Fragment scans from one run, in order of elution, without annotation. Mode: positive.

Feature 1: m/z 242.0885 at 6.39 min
| m/z | rel. int. |
|---|---|
| 56.051 | 2 |
| 60.082 | 9 |
| 71.074 | 10 |
| 80.977 | 2 |
| 86.099 | 100 |
| 98.987 | 5 |
| 104.111 | 32 |
| 106.994 | 15 |
| 109.008 | 2 |
| 125.005 | 27 |
| 137.003 | 38 |
| 165.002 | 6 |
| 166.067 | 50 |
| 184.081 | 77 |

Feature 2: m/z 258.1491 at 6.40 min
| m/z | rel. int. |
|---|---|
| 45.034 | 2 |
| 60.083 | 9 |
| 71.073 | 2 |
| 86.099 | 25 |
| 98.986 | 2 |
| 104.111 | 100 |
| 125.003 | 28 |
| 166.067 | 6 |
| 184.079 | 12 |

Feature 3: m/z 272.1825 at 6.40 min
| m/z | rel. int. |
|---|---|
| 60.083 | 8 |
| 70.068 | 61 |
| 83.066 | 6 |
| 86.096 | 17 |
| 98.990 | 6 |
| 104.111 | 100 |
| 112.089 | 8 |
| 116.074 | 17 |
| 125.003 | 21 |
| 158.100 | 6 |
| 166.070 | 14 |
| 175.126 | 15 |
| 184.085 | 10 |
| 255.153 | 6 |

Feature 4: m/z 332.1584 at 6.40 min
| m/z | rel. int. |
|---|---|
| 70.067 | 100 |
| 74.062 | 12 |
| 98.099 | 12 |
| 100.026 | 12 |
| 110.075 | 12 |
| 111.078 | 12 |
| 116.074 | 25 |
| 123.059 | 12 |
| 129.071 | 12 |
| 136.070 | 12 |
| 147.117 | 12 |
| 156.085 | 12 |
| 235.106 | 19 |
| 315.057 | 19 |

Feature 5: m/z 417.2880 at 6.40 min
| m/z | rel. int. |
|---|---|
| 60.082 | 2 |
| 70.070 | 1 |
| 84.086 | 2 |
| 86.100 | 3 |
| 100.113 | 1 |
| 130.088 | 8 |
| 175.149 | 1 |
| 189.167 | 13 |
| 201.130 | 1 |
| 229.141 | 1 |
| 245.116 | 1 |
| 286.176 | 1 |
| 287.173 | 2 |
| 417.288 | 100 |

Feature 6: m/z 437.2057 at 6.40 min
| m/z | rel. int. |
|---|---|
| 84.048 | 10 |
| 87.061 | 7 |
| 120.071 | 13 |
| 126.058 | 100 |
| 130.058 | 10 |
| 133.061 | 7 |
| 138.056 | 7 |
| 168.067 | 7 |
| 200.063 | 13 |
| 204.090 | 18 |
| 216.110 | 19 |
| 217.090 | 52 |
| 234.124 | 24 |
| 417.286 | 95 |

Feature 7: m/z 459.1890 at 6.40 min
| m/z | rel. int. |
|---|---|
| 123.058 | 6 |
| 126.060 | 3 |
| 143.033 | 3 |
| 192.079 | 3 |
| 217.086 | 3 |
| 226.073 | 5 |
| 239.072 | 3 |
| 243.098 | 13 |
| 277.143 | 3 |
| 339.149 | 12 |
| 358.143 | 13 |
| 397.194 | 6 |
| 441.185 | 5 |
| 459.186 | 100 |

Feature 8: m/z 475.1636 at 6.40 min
| m/z | rel. int. |
|---|---|
| 259.070 | 4 |
| 327.129 | 38 |
| 328.136 | 100 |
| 329.204 | 4 |
| 346.149 | 8 |
| 358.135 | 4 |
| 459.186 | 8 |
| 459.300 | 6 |
| 475.160 | 38 |

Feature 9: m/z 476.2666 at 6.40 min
| m/z | rel. int. |
|---|---|
| 99.059 | 5 |
| 116.085 | 5 |
| 134.052 | 5 |
| 158.100 | 5 |
| 175.128 | 5 |
| 213.096 | 5 |
| 229.134 | 10 |
| 231.104 | 5 |
| 327.137 | 10 |
| 328.139 | 14 |
| 329.140 | 15 |
| 330.189 | 7 |
| 458.253 | 10 |
| 476.272 | 100 |

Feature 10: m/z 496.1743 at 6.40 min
| m/z | rel. int. |
|---|---|
| 48.929 | 3 |
| 53.908 | 3 |
| 70.067 | 3 |
| 84.050 | 3 |
| 108.972 | 3 |
| 129.106 | 3 |
| 147.081 | 3 |
| 161.847 | 3 |
| 231.119 | 3 |
| 237.298 | 3 |
| 367.130 | 20 |
| 453.164 | 6 |
| 476.257 | 18 |
| 496.170 | 100 |

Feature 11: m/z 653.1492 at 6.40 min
| m/z | rel. int. |
|---|---|
| 70.068 | 7 |
| 219.018 | 7 |
| 230.284 | 7 |
| 308.108 | 7 |
| 328.045 | 7 |
| 346.060 | 96 |
| 352.073 | 7 |
| 367.135 | 15 |
| 368.054 | 7 |
| 496.198 | 15 |
| 524.106 | 15 |
| 619.158 | 15 |
| 635.140 | 29 |
| 653.155 | 100 |

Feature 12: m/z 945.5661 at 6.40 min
| m/z | rel. int. |
|---|---|
| 63.917 | 50 |
| 101.872 | 50 |
| 266.203 | 50 |
| 330.082 | 50 |
| 344.162 | 50 |
| 346.063 | 50 |
| 361.424 | 50 |
| 365.674 | 50 |
| 414.245 | 50 |
| 423.296 | 50 |
| 515.226 | 50 |
| 544.375 | 50 |
| 653.144 | 100 |
| 653.306 | 100 |

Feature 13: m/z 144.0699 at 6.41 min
| m/z | rel. int. |
|---|---|
| 40.964 | 17 |
| 42.036 | 20 |
| 42.981 | 17 |
| 55.019 | 60 |
| 56.050 | 20 |
| 56.964 | 20 |
| 58.053 | 20 |
| 70.068 | 40 |
| 90.018 | 20 |
| 98.068 | 40 |
| 102.971 | 20 |
| 112.024 | 20 |
| 113.033 | 100 |
| 126.044 | 40 |

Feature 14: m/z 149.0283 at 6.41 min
| m/z | rel. int. |
|---|---|
| 41.038 | 11 |
| 42.045 | 13 |
| 44.052 | 5 |
| 46.030 | 3 |
| 56.052 | 8 |
| 57.055 | 13 |
| 65.041 | 45 |
| 84.046 | 78 |
| 85.049 | 100 |
| 86.051 | 21 |
| 93.035 | 8 |
| 103.057 | 5 |
| 121.035 | 8 |
| 149.027 | 8 |

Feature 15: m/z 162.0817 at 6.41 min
| m/z | rel. int. |
|---|---|
| 43.019 | 26 |
| 44.050 | 5 |
| 55.019 | 90 |
| 56.050 | 36 |
| 57.034 | 10 |
| 58.066 | 5 |
| 59.073 | 5 |
| 60.082 | 27 |
| 70.067 | 46 |
| 85.032 | 25 |
| 98.063 | 100 |
| 102.093 | 20 |
| 103.041 | 20 |
| 116.071 | 7 |

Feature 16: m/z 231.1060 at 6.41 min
| m/z | rel. int. |
|---|---|
| 41.919 | 15 |
| 43.044 | 15 |
| 55.021 | 30 |
| 56.050 | 30 |
| 70.066 | 100 |
| 71.070 | 30 |
| 73.077 | 15 |
| 88.040 | 45 |
| 98.070 | 30 |
| 99.011 | 30 |
| 116.074 | 45 |
| 117.981 | 30 |
| 125.076 | 30 |
| 171.081 | 30 |

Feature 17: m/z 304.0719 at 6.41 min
| m/z | rel. int. |
|---|---|
| 60.083 | 28 |
| 69.072 | 28 |
| 74.006 | 42 |
| 84.048 | 55 |
| 86.100 | 28 |
| 111.117 | 28 |
| 114.039 | 28 |
| 126.095 | 28 |
| 129.014 | 42 |
| 130.088 | 42 |
| 151.867 | 100 |
| 156.076 | 42 |
| 201.046 | 42 |
| 207.876 | 42 |

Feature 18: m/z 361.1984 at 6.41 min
| m/z | rel. int. |
|---|---|
| 70.067 | 36 |
| 100.053 | 24 |
| 112.089 | 31 |
| 115.089 | 16 |
| 116.074 | 23 |
| 158.098 | 69 |
| 169.068 | 11 |
| 172.115 | 12 |
| 173.100 | 14 |
| 175.125 | 40 |
| 215.121 | 44 |
| 308.143 | 12 |
| 343.185 | 16 |
| 361.200 | 100 |

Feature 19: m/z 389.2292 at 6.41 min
| m/z | rel. int. |
|---|---|
| 70.066 | 14 |
| 100.053 | 25 |
| 112.092 | 14 |
| 115.091 | 11 |
| 116.071 | 14 |
| 129.058 | 11 |
| 157.110 | 11 |
| 158.095 | 29 |
| 175.128 | 36 |
| 215.115 | 23 |
| 274.210 | 14 |
| 343.188 | 14 |
| 361.197 | 100 |
| 389.235 | 22 |

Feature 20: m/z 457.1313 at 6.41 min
| m/z | rel. int. |
|---|---|
| 56.010 | 11 |
| 70.067 | 45 |
| 86.049 | 11 |
| 110.073 | 22 |
| 117.056 | 22 |
| 156.078 | 34 |
| 171.088 | 22 |
| 213.137 | 22 |
| 243.103 | 34 |
| 341.147 | 22 |
| 359.146 | 61 |
| 377.166 | 22 |
| 414.128 | 45 |
| 439.121 | 100 |

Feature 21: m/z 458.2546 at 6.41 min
| m/z | rel. int. |
|---|---|
| 70.068 | 6 |
| 86.098 | 6 |
| 116.073 | 6 |
| 158.096 | 6 |
| 169.141 | 6 |
| 173.103 | 6 |
| 197.108 | 15 |
| 243.122 | 6 |
| 244.101 | 6 |
| 255.153 | 6 |
| 343.185 | 19 |
| 361.205 | 12 |
| 440.126 | 9 |
| 458.250 | 100 |

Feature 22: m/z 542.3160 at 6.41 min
| m/z | rel. int. |
|---|---|
| 55.915 | 16 |
| 70.069 | 16 |
| 136.067 | 33 |
| 137.870 | 16 |
| 150.055 | 16 |
| 160.059 | 16 |
| 179.138 | 16 |
| 186.933 | 16 |
| 197.108 | 33 |
| 343.183 | 33 |
| 374.056 | 33 |
| 429.276 | 49 |
| 458.256 | 100 |
| 524.219 | 33 |

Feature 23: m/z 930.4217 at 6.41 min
| m/z | rel. int. |
|---|---|
| 65.068 | 14 |
| 76.082 | 14 |
| 161.890 | 14 |
| 179.807 | 14 |
| 192.140 | 14 |
| 207.143 | 14 |
| 235.065 | 14 |
| 296.730 | 14 |
| 301.191 | 14 |
| 330.092 | 14 |
| 348.081 | 14 |
| 361.328 | 14 |
| 542.308 | 43 |
| 930.432 | 100 |

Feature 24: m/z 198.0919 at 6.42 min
| m/z | rel. int. |
|---|---|
| 54.989 | 19 |
| 79.055 | 10 |
| 82.069 | 10 |
| 95.070 | 10 |
| 96.044 | 10 |
| 98.978 | 100 |
| 110.073 | 10 |
| 112.113 | 10 |
| 127.132 | 10 |
| 138.071 | 10 |
| 138.969 | 19 |
| 149.818 | 10 |
| 153.066 | 10 |
| 155.080 | 10 |

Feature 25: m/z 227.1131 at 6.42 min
| m/z | rel. int. |
|---|---|
| 60.045 | 50 |
| 71.061 | 50 |
| 72.082 | 50 |
| 83.063 | 100 |
| 84.083 | 50 |
| 84.977 | 50 |
| 86.064 | 100 |
| 110.078 | 100 |
| 119.067 | 100 |
| 121.994 | 100 |
| 140.008 | 100 |
| 168.003 | 100 |
| 186.014 | 100 |
| 210.087 | 100 |

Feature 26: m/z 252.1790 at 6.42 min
| m/z | rel. int. |
|---|---|
| 43.019 | 25 |
| 59.050 | 25 |
| 69.035 | 33 |
| 84.046 | 100 |
| 86.064 | 47 |
| 98.065 | 41 |
| 102.058 | 25 |
| 104.075 | 25 |
| 114.060 | 58 |
| 152.073 | 33 |
| 170.082 | 33 |
| 188.096 | 33 |
| 206.115 | 41 |
| 252.179 | 41 |

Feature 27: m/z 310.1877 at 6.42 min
| m/z | rel. int. |
|---|---|
| 60.993 | 10 |
| 70.067 | 31 |
| 76.023 | 32 |
| 78.020 | 100 |
| 84.046 | 52 |
| 116.074 | 10 |
| 118.014 | 45 |
| 130.055 | 28 |
| 144.031 | 14 |
| 146.011 | 18 |
| 164.025 | 41 |
| 181.049 | 10 |
| 213.129 | 41 |
| 235.063 | 9 |

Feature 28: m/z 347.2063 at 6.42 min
| m/z | rel. int. |
|---|---|
| 44.051 | 58 |
| 70.068 | 44 |
| 76.023 | 44 |
| 78.021 | 29 |
| 84.083 | 92 |
| 86.061 | 29 |
| 102.056 | 29 |
| 114.059 | 29 |
| 115.036 | 29 |
| 128.072 | 29 |
| 129.106 | 100 |
| 130.090 | 73 |
| 147.117 | 73 |
| 234.157 | 44 |

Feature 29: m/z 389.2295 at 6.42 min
| m/z | rel. int. |
|---|---|
| 57.073 | 14 |
| 60.045 | 14 |
| 70.069 | 28 |
| 72.084 | 28 |
| 84.086 | 14 |
| 89.061 | 28 |
| 129.105 | 28 |
| 142.088 | 28 |
| 175.123 | 100 |
| 187.116 | 43 |
| 215.111 | 28 |
| 259.086 | 28 |
| 274.200 | 57 |
| 295.719 | 28 |

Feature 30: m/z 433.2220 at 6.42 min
| m/z | rel. int. |
|---|---|
| 70.067 | 7 |
| 71.086 | 7 |
| 74.063 | 7 |
| 112.094 | 7 |
| 116.076 | 14 |
| 126.057 | 21 |
| 133.097 | 14 |
| 158.098 | 14 |
| 175.126 | 35 |
| 273.138 | 28 |
| 274.191 | 14 |
| 415.052 | 14 |
| 415.207 | 14 |
| 433.225 | 100 |

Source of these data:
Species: Homo sapiens
Acquired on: ABI Sciex 6600 TripleTOF
Study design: Untargeted metabolomics of MCF-7 breast cancer cells comparing control cells with YEATS4 knockdown cells. The study tests how this histone crotonylation reader affects fatty acid metabolism. Pooled QC samples were also run.
Material: breast cancer cells
Strain: MCF-7
Genotype: YEATS6 knockdown
Sample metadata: sample source: MCF-7 cell; chromatography: Reversed phase; ACQUITY UPLC BEH Amide (100 x 2.1mm,1.7um)
Dataset: Untargeted metabolomic profile in control and YEATS4 knockdown MCF-7 cells
